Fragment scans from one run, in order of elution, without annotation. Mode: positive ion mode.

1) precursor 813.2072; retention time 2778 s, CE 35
271.1608 : 65
286.7825 : 9
301.8201 : 12
322.1663 : 10
345.1011 : 9
369.4008 : 10
421.5138 : 13
433.3946 : 11
440.0417 : 12
441.0125 : 10
456.5093 : 12
501.0056 : 14
503.2180 : 9
513.1918 : 10
519.2142 : 100
549.1204 : 15
553.3215 : 10
565.3135 : 21
589.3367 : 16
593.6176 : 22
600.5086 : 14
616.2736 : 23
628.2105 : 20
634.9573 : 13
637.2392 : 17
651.1834 : 77
673.1619 : 21
681.0358 : 65
684.3798 : 27
725.3475 : 13
746.9210 : 17
748.3111 : 12
768.3069 : 10
769.7055 : 14
794.2454 : 40
795.4634 : 38

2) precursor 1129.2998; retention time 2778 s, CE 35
386.1397 : 22
501.3881 : 48
595.4410 : 35
816.2635 : 37
933.6483 : 34
943.6941 : 24
970.7662 : 20
997.7894 : 100
1030.6140 : 85
1044.7886 : 39
1052.2441 : 35
1092.4773 : 48
1098.3459 : 44
1110.1998 : 83

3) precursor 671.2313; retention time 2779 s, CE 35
234.2685 : 13
245.1310 : 6
254.9088 : 6
283.3159 : 10
330.1177 : 6
342.0934 : 8
379.2739 : 6
403.0219 : 7
425.1722 : 12
439.2680 : 6
476.2748 : 18
484.1832 : 10
491.0937 : 6
497.5632 : 22
498.6790 : 15
500.1840 : 8
509.4380 : 21
511.4431 : 6
525.7344 : 7
552.1375 : 8
582.8578 : 6
584.5616 : 6
587.3308 : 10
590.0089 : 10
602.4630 : 11
604.2300 : 7
608.4664 : 13
609.1174 : 14
613.7803 : 19
627.2963 : 23
629.4650 : 25
640.4619 : 10
642.8055 : 23
646.5720 : 18
655.1668 : 100
656.1235 : 19

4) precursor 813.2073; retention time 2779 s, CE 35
271.0820 : 71
301.2123 : 16
341.1985 : 6
423.4611 : 7
453.9127 : 11
483.5715 : 13
519.2722 : 57
546.1873 : 6
551.3209 : 6
559.2927 : 9
602.1052 : 13
615.4241 : 18
636.3942 : 13
637.8602 : 7
647.1879 : 24
651.1656 : 92
665.5299 : 7
681.0658 : 100
683.3271 : 20
684.6125 : 11
697.2823 : 19
705.2703 : 17
707.8972 : 12
713.3455 : 11
722.8564 : 17
731.6014 : 9
748.5347 : 22
749.2802 : 8
768.4598 : 24
769.5701 : 21
777.1691 : 9
781.6366 : 11
785.5627 : 9
794.8722 : 24
795.6329 : 47
797.8987 : 31

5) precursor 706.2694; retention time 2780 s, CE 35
247.0026 : 15
263.0518 : 9
271.0074 : 68
297.8611 : 26
355.1291 : 8
369.4123 : 9
378.0326 : 10
389.1289 : 8
403.9991 : 27
409.2158 : 28
413.3604 : 21
456.2698 : 11
474.1559 : 11
506.2665 : 11
520.2523 : 10
525.2281 : 11
526.0272 : 13
532.2408 : 14
541.7014 : 17
545.4459 : 10
550.0574 : 9
575.1519 : 100
576.8818 : 27
593.4915 : 14
599.2665 : 43
626.3536 : 16
642.5657 : 31
643.5935 : 14
648.6801 : 14
651.1942 : 63
662.4750 : 24
663.3037 : 27
666.2751 : 46
671.0866 : 23
688.6714 : 49
689.4466 : 10

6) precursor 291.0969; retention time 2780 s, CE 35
130.0887 : 5
145.0876 : 3
153.1360 : 2
188.2018 : 5
229.0752 : 2
245.1032 : 24
247.1013 : 6
273.0715 : 100
275.9489 : 4

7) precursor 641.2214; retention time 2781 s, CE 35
293.2648 : 7
295.1559 : 12
313.1670 : 7
370.1931 : 8
446.9797 : 15
465.1367 : 10
467.3187 : 7
502.3646 : 25
508.4645 : 7
509.3032 : 8
511.2333 : 9
511.9970 : 12
519.6970 : 10
527.0128 : 7
529.5354 : 15
539.4477 : 12
557.8022 : 12
558.8204 : 16
566.9096 : 100
567.8517 : 31
575.9810 : 96
576.8690 : 8
586.5098 : 8
594.4373 : 15
595.2910 : 11
596.1735 : 6
597.2310 : 7
603.0323 : 36
604.3696 : 11
606.8498 : 12
618.6684 : 8
622.2022 : 18
622.8171 : 17
623.4614 : 35
631.3013 : 18
632.4151 : 9

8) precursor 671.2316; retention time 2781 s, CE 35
274.1483 : 6
293.1095 : 7
301.2863 : 5
303.3328 : 5
305.1960 : 5
312.0100 : 5
326.3411 : 6
343.1354 : 11
410.7482 : 10
413.0645 : 16
453.4744 : 9
473.2469 : 8
483.9188 : 7
497.4939 : 10
507.6169 : 9
510.3196 : 8
518.3439 : 7
567.2982 : 9
586.5899 : 6
591.3438 : 10
599.5986 : 8
600.3322 : 4
601.1408 : 6
609.2108 : 27
613.5771 : 12
616.3379 : 6
622.8270 : 22
628.4233 : 4
629.3445 : 49
630.9356 : 9
637.2856 : 14
641.9393 : 17
643.0679 : 7
654.4490 : 23
655.4568 : 100
663.9844 : 8

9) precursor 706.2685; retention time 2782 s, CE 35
220.8688 : 13
234.0504 : 26
239.1309 : 12
253.0882 : 17
271.2044 : 77
283.0227 : 11
339.2378 : 16
393.2363 : 13
412.1622 : 17
431.3456 : 19
456.7130 : 24
474.3402 : 15
485.2955 : 31
506.5687 : 26
516.1982 : 35
527.3870 : 45
530.1465 : 32
542.8560 : 15
545.4556 : 17
558.2610 : 18
559.6854 : 26
575.3071 : 100
585.7502 : 29
600.5214 : 14
602.4936 : 22
648.3492 : 21
652.4876 : 18
653.1276 : 39
663.3716 : 44
664.6973 : 29
673.2526 : 29
674.0155 : 22
675.3386 : 21
688.4677 : 22
689.6129 : 77
691.4772 : 18

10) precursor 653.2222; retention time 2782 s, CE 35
253.2404 : 6
271.1437 : 57
272.1541 : 40
273.1266 : 5
291.2179 : 19
295.1741 : 15
299.1999 : 11
311.1453 : 6
313.0593 : 75
315.1498 : 100
323.2206 : 30
325.2615 : 14
341.1160 : 24
361.2307 : 8
383.2042 : 11
404.1567 : 5
431.3444 : 7
449.2791 : 19
467.3470 : 15
476.0826 : 5
477.2846 : 7
485.4724 : 5
511.2881 : 4
519.1291 : 10
520.2450 : 39
521.2635 : 13
550.3456 : 6
577.6352 : 4
599.1299 : 5
609.6169 : 5
616.2006 : 5
617.3339 : 65
622.9259 : 8
634.4610 : 19
635.2278 : 51
644.2351 : 6

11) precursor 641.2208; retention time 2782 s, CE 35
233.0892 : 12
259.0412 : 8
313.2089 : 12
374.8879 : 10
399.3159 : 6
420.3621 : 7
436.8657 : 7
488.9642 : 5
491.0555 : 11
502.4327 : 33
503.6151 : 8
511.2133 : 6
512.1967 : 11
524.4753 : 5
528.9150 : 11
538.5847 : 26
551.4334 : 9
558.0043 : 17
559.0847 : 11
566.7017 : 31
567.3712 : 56
568.0963 : 27
575.8666 : 100
576.7836 : 11
595.5548 : 6
597.2527 : 17
603.0644 : 11
603.9109 : 9
605.0082 : 27
606.3608 : 7
609.6432 : 9
619.8448 : 5
622.2372 : 21
623.2366 : 40
624.3179 : 9
631.3248 : 31

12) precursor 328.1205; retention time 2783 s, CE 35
207.0981 : 100
282.1892 : 23
310.1970 : 5
310.9605 : 10

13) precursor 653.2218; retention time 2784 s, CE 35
231.0063 : 4
253.1795 : 8
271.0915 : 61
272.1974 : 31
291.2289 : 17
295.2693 : 10
299.2047 : 4
310.9810 : 5
313.1721 : 100
315.1428 : 68
321.3130 : 4
323.1635 : 44
325.2856 : 31
341.1034 : 34
353.2377 : 10
365.1007 : 5
383.1725 : 22
425.2560 : 7
431.3000 : 6
437.2838 : 5
449.1484 : 26
467.2410 : 17
475.9653 : 4
490.4309 : 4
491.0850 : 7
519.1536 : 9
520.2153 : 41
521.1867 : 9
587.4774 : 4
599.1577 : 12
605.1082 : 8
609.4307 : 4
617.2350 : 86
623.2017 : 7
635.1569 : 74
643.3834 : 5

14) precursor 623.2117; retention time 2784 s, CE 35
210.9830 : 6
251.0740 : 6
253.1232 : 11
271.2460 : 9
277.2403 : 6
279.1999 : 11
281.1869 : 10
283.2116 : 13
295.1965 : 28
297.0861 : 10
309.0260 : 28
311.2596 : 23
313.1801 : 16
321.0848 : 14
323.2119 : 15
335.2144 : 15
347.1796 : 10
353.2947 : 11
389.4582 : 9
401.3506 : 35
419.1960 : 26
437.2795 : 17
459.2449 : 15
460.2780 : 9
461.2780 : 9
481.4248 : 7
482.7041 : 7
491.1240 : 8
499.5425 : 6
504.5554 : 8
508.3758 : 7
523.3397 : 7
587.0895 : 26
604.5917 : 14
605.3635 : 100
609.4732 : 6

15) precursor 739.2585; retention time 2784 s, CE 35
271.0486 : 24
305.2100 : 10
317.3026 : 4
366.9723 : 3
400.3829 : 3
410.3413 : 5
431.1071 : 4
459.3184 : 4
477.2425 : 4
483.3615 : 5
485.1570 : 19
499.0481 : 4
501.2020 : 5
513.3085 : 46
516.9510 : 5
531.3607 : 33
549.2913 : 4
557.3939 : 4
562.5809 : 14
563.5384 : 16
564.3472 : 6
565.2841 : 5
567.5246 : 6
606.9894 : 9
610.4789 : 5
619.0070 : 6
621.2076 : 4
639.3474 : 6
647.3387 : 4
675.2715 : 21
678.5184 : 10
679.7158 : 4
693.1150 : 100
707.2024 : 7
720.4420 : 8
721.4271 : 52

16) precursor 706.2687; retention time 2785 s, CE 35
295.2030 : 19
329.1496 : 36
353.1064 : 19
364.7605 : 30
367.0547 : 52
369.0624 : 29
377.0081 : 35
401.3752 : 22
495.3662 : 36
501.3915 : 21
511.3290 : 33
516.2101 : 36
517.3419 : 43
527.1564 : 19
529.6085 : 17
535.1199 : 44
546.1493 : 40
547.3287 : 23
561.3050 : 19
578.4694 : 18
583.4544 : 73
595.8257 : 31
597.4003 : 50
609.5478 : 30
610.1590 : 26
638.1884 : 23
645.5046 : 54
653.4251 : 45
656.2367 : 77
661.6135 : 37
672.3467 : 36
681.1234 : 25
683.3649 : 22
689.0991 : 84
690.2316 : 100
691.3194 : 21

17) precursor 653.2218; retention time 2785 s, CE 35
253.1759 : 9
271.0679 : 16
272.1294 : 8
277.2556 : 6
291.1935 : 14
295.1491 : 23
311.2134 : 6
313.1260 : 100
314.1090 : 10
315.1584 : 59
316.1458 : 9
323.1518 : 41
324.1545 : 9
325.2075 : 51
341.2890 : 36
342.3948 : 10
343.2336 : 6
353.2162 : 11
361.3915 : 12
365.2479 : 7
383.1613 : 27
384.1914 : 6
431.1849 : 9
449.2253 : 29
467.2591 : 30
468.3121 : 9
485.3694 : 7
491.1456 : 8
511.3867 : 6
521.2044 : 9
577.5556 : 6
599.1886 : 7
617.2728 : 86
618.2598 : 35
635.2708 : 85
636.2723 : 42

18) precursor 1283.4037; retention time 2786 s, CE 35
903.8038 : 22
922.8990 : 93
985.8110 : 100
1121.5249 : 64

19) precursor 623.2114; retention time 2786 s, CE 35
189.1297 : 6
265.2132 : 6
271.2159 : 9
277.1592 : 7
279.0656 : 6
291.1046 : 8
295.1225 : 12
297.2325 : 13
309.1769 : 41
313.1734 : 36
321.3039 : 16
323.1979 : 18
335.2193 : 12
347.1074 : 25
353.1708 : 7
365.2966 : 7
369.1555 : 6
377.2012 : 7
383.2902 : 8
401.2626 : 37
419.2360 : 35
437.2034 : 22
450.9081 : 6
455.2548 : 14
459.0469 : 8
461.4174 : 10
465.0165 : 6
493.3267 : 8
578.2795 : 8
579.3044 : 7
587.2409 : 27
595.3527 : 7
604.2144 : 16
605.3503 : 100
609.2383 : 11
614.1174 : 6

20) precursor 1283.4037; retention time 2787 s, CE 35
468.1346 : 35
697.4608 : 77
847.7324 : 98
898.6088 : 100
1265.7863 : 25

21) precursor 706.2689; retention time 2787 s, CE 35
271.9321 : 19
291.1828 : 40
323.2860 : 22
367.1303 : 19
369.3184 : 67
379.9705 : 20
414.2969 : 29
417.1917 : 30
438.3793 : 40
444.1680 : 40
446.2692 : 24
447.1741 : 30
462.3501 : 55
511.1525 : 26
529.4777 : 82
531.5891 : 42
541.1811 : 25
543.4879 : 26
552.2427 : 36
552.9935 : 55
559.4227 : 19
579.5285 : 21
595.0170 : 26
605.5961 : 19
609.6865 : 97
617.6926 : 43
618.4521 : 20
636.6191 : 21
661.3105 : 19
664.4514 : 42
666.6851 : 30
671.2256 : 100
684.4391 : 35
685.2697 : 25
689.3924 : 40
690.2642 : 51

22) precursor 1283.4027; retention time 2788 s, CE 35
834.3888 : 48
939.4083 : 51
1130.6790 : 100
1151.2327 : 50
1167.7312 : 39
1196.7815 : 14
1238.5577 : 34
1267.9537 : 25

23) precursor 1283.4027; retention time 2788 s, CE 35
916.3334 : 19
969.3912 : 38
1248.6804 : 100
1255.9974 : 22

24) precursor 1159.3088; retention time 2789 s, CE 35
550.7357 : 25
583.6195 : 51
784.2924 : 100
883.7987 : 40
979.4694 : 49
994.5583 : 27
1007.3655 : 74
1026.2988 : 47
1029.3065 : 100
1083.8345 : 88
1114.6523 : 21
1138.9277 : 41

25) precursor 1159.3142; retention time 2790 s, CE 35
497.5102 : 22
696.0550 : 16
742.1517 : 100
865.6045 : 12
982.9053 : 40
1039.5549 : 41
1071.2776 : 10
1134.3031 : 25
1140.0974 : 17
1141.5038 : 65

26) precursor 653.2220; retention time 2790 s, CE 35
252.9873 : 9
271.0800 : 5
273.1390 : 3
277.0862 : 4
291.1964 : 18
295.1734 : 16
311.1740 : 5
313.1298 : 100
314.1271 : 7
315.2174 : 5
321.2854 : 3
323.2007 : 33
325.2477 : 34
326.1160 : 4
341.1259 : 37
343.2340 : 5
353.1348 : 6
361.3133 : 4
365.1368 : 4
383.1754 : 21
420.3530 : 3
431.2056 : 3
449.2221 : 22
450.2488 : 5
467.2177 : 23
485.2908 : 9
511.3114 : 5
599.0966 : 9
605.1648 : 6
610.3900 : 3
617.2784 : 80
618.2701 : 20
623.0667 : 7
635.2187 : 98
636.2784 : 19
639.2880 : 3

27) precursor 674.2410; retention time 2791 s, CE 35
275.0725 : 5
281.9849 : 6
308.0995 : 26
327.1862 : 5
337.2484 : 18
350.3937 : 5
364.4422 : 7
371.1800 : 25
390.1638 : 16
397.0948 : 7
405.4332 : 11
407.2678 : 10
427.2883 : 7
436.8793 : 9
495.3797 : 5
497.4077 : 6
498.5392 : 5
507.3492 : 12
512.2844 : 16
530.3423 : 8
533.3074 : 5
544.2839 : 5
545.1724 : 14
591.9738 : 8
594.5554 : 6
598.8704 : 14
608.3032 : 5
624.3912 : 6
629.3914 : 15
630.2642 : 16
637.7629 : 16
641.4042 : 26
647.5820 : 10
655.3435 : 100
656.3110 : 78
664.6624 : 9

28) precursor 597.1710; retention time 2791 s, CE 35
286.1740 : 2
287.0755 : 3
288.1930 : 3
301.0670 : 100
302.1111 : 98
303.1639 : 77
435.2439 : 2
463.3047 : 23
464.1907 : 31
465.1241 : 52

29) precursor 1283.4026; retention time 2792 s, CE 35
671.5831 : 13
954.3491 : 19
963.2620 : 13
1068.2531 : 17
1131.4219 : 100

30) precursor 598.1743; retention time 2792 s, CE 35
286.1831 : 2
301.1339 : 90
302.1251 : 97
303.1415 : 100
304.2156 : 18
433.2505 : 2
435.2219 : 9
463.1882 : 14
464.1682 : 24
465.0985 : 79
466.2011 : 21

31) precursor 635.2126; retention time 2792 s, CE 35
231.0233 : 3
263.2281 : 4
276.3315 : 3
291.1664 : 25
295.1756 : 4
321.3279 : 2
323.2572 : 100
347.3832 : 2
353.3878 : 2
449.3743 : 4
467.0009 : 4
473.2349 : 4
500.8896 : 2
557.0159 : 2
616.3329 : 5
617.2878 : 8

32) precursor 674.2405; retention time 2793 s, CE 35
203.2278 : 6
285.1974 : 6
325.2197 : 5
410.0580 : 4
412.1296 : 6
416.9201 : 9
424.3996 : 4
425.0687 : 7
460.3668 : 9
475.7316 : 10
478.3787 : 9
497.4257 : 5
498.2430 : 9
511.2725 : 6
519.3043 : 6
522.5296 : 5
524.2615 : 7
525.2176 : 5
539.4257 : 5
554.2455 : 12
574.4663 : 21
576.1441 : 5
590.7064 : 5
591.9140 : 8
607.4765 : 8
611.1360 : 24
612.1680 : 5
615.0107 : 19
629.4681 : 53
630.4647 : 22
631.3346 : 6
642.3665 : 24
643.3215 : 9
647.0156 : 11
655.5692 : 100
656.4507 : 68

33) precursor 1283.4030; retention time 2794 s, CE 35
578.2985 : 13
695.4458 : 71
820.4722 : 44
980.6490 : 43
1020.6802 : 22
1061.2589 : 100
1221.3477 : 90
1230.8486 : 82
1240.0591 : 17
1266.9114 : 30

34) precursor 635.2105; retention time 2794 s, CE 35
231.2111 : 7
263.1592 : 5
291.1445 : 20
295.1593 : 3
307.9553 : 3
323.2434 : 100
407.2421 : 3
431.2313 : 5
449.4260 : 5
473.2395 : 3
605.6750 : 3
616.5591 : 10
617.3970 : 3

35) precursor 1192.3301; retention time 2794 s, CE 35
491.3064 : 23
659.0089 : 38
692.3815 : 17
745.7507 : 67
842.7673 : 25
853.5509 : 45
861.4305 : 12
912.6753 : 39
983.8395 : 24
997.9636 : 47
1029.5540 : 12
1044.8164 : 30
1134.5979 : 16
1147.6874 : 18
1161.2678 : 96
1173.1716 : 100

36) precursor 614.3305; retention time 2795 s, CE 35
218.2560 : 18
261.1373 : 18
270.1443 : 29
303.2525 : 31
310.2543 : 66
319.9976 : 18
347.1165 : 25
353.1533 : 31
363.3118 : 28
366.9113 : 16
370.4291 : 21
403.3146 : 43
436.4936 : 39
438.2282 : 56
452.2129 : 52
458.2010 : 17
467.5112 : 39
472.2773 : 33
475.4629 : 13
484.4742 : 24
485.2034 : 100
497.9890 : 28
513.3713 : 20
521.4844 : 19
527.5684 : 11
539.3444 : 43
540.3415 : 58
546.4740 : 16
553.4809 : 18
567.5624 : 20
568.2117 : 17
569.3662 : 22
586.7676 : 38
595.3833 : 18
596.4633 : 69
601.2425 : 33

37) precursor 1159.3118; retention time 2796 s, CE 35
470.8665 : 28
553.2896 : 52
601.6302 : 60
716.2352 : 73
826.3324 : 20
896.7972 : 75
903.4860 : 73
968.7655 : 39
1086.7461 : 86
1098.7529 : 70
1101.6633 : 34
1141.5320 : 100

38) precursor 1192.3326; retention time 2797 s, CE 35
597.4344 : 32
629.1899 : 17
735.5519 : 28
927.3243 : 36
949.6707 : 25
1054.2859 : 72
1058.5663 : 100
1059.5894 : 28
1108.8081 : 16
1110.2935 : 20
1112.2615 : 18

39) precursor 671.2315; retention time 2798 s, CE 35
273.2160 : 7
279.2773 : 3
307.2902 : 6
309.1625 : 6
312.2289 : 15
312.8946 : 10
323.2341 : 10
329.2765 : 9
331.8461 : 4
334.2911 : 4
335.3595 : 6
343.1404 : 18
357.1989 : 6
359.1890 : 7
397.4319 : 9
418.0173 : 6
431.1883 : 8
461.0910 : 5
463.3904 : 23
516.4299 : 4
581.1442 : 10
583.2043 : 6
584.5138 : 7
588.8420 : 7
592.5313 : 6
605.9343 : 3
611.6729 : 12
617.1805 : 27
625.5490 : 14
627.4420 : 39
635.1968 : 9
640.9907 : 4
642.5077 : 6
652.3645 : 27
653.5163 : 100
654.4297 : 12

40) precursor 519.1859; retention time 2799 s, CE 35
193.0429 : 4
271.1711 : 11
313.1685 : 8
321.2054 : 4
323.2184 : 4
337.0436 : 6
343.2708 : 7
347.2867 : 16
349.2517 : 4
354.3646 : 7
355.2562 : 6
357.0914 : 3
365.2575 : 23
371.2779 : 19
372.3519 : 15
373.2859 : 4
377.1144 : 4
389.2778 : 65
390.3074 : 29
395.2822 : 12
396.3043 : 3
443.4742 : 15
445.2881 : 6
448.4153 : 5
449.1843 : 11
465.1787 : 4
473.0395 : 3
475.3681 : 29
476.2133 : 4
482.1639 : 4
483.2598 : 20
487.3605 : 4
489.1931 : 3
500.6953 : 24
501.3843 : 100
509.8758 : 13

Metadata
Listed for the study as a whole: Petroselinum crispum, blank sample
Instrument: LTQ-FT (Thermo Fisher Scientific)
Sample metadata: cultivar: Paramount; organism: Petroselinum crispum; tissue: root; treatment: cultivation shelf grown
Project: LC-MS analysis of parsley
